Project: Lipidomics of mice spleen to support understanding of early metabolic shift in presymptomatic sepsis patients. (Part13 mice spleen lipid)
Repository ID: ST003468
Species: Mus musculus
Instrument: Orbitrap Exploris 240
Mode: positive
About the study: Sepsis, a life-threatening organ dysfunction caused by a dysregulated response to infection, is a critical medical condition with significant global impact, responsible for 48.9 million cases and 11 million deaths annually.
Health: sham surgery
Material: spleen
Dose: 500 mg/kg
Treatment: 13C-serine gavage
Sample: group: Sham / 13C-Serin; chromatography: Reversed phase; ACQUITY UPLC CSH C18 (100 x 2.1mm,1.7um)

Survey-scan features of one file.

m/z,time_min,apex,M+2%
452.446,3.41,1.5e6,5
499.107,3.43,6.1e5,32
506.209,3.43,5.9e5,28
299.078,3.43,4.7e5,-
340.285,3.43,3.9e5,-
297.082,3.44,3.3e6,-
355.070,3.44,2.4e6,21
299.062,3.44,1.8e6,-
461.151,3.44,9.9e5,28
298.082,3.44,7.5e5,-
281.051,3.44,6.4e5,-
482.173,3.44,5.2e5,-
221.084,3.44,4.2e5,-
239.095,3.44,3.6e5,-
300.061,3.44,3.5e5,-
634.148,3.44,3.3e5,-
656.226,3.45,2.4e6,-
593.158,3.45,2.4e6,-
431.068,3.45,2.2e6,22
670.242,3.45,1.2e6,-
611.168,3.45,8.7e5,-
429.089,3.45,7.5e5,21
612.168,3.45,7.3e5,11
649.124,3.45,7.1e5,-
684.258,3.45,6.5e5,-
685.258,3.45,4.7e5,-
503.107,3.45,4.5e5,30
759.567,3.45,3.1e5,-
635.129,3.46,3.4e6,37
651.102,3.46,2.8e6,38
672.219,3.46,2.6e6,43
521.118,3.46,2.3e6,26
686.234,3.46,1.2e6,41
523.096,3.46,6.9e5,29
640.231,3.46,3.9e5,31
579.105,3.46,3.5e5,37
563.074,3.46,3.4e5,46
756.506,3.48,4.3e5,-
812.568,3.48,3.1e5,-
512.468,3.52,7.0e5,-
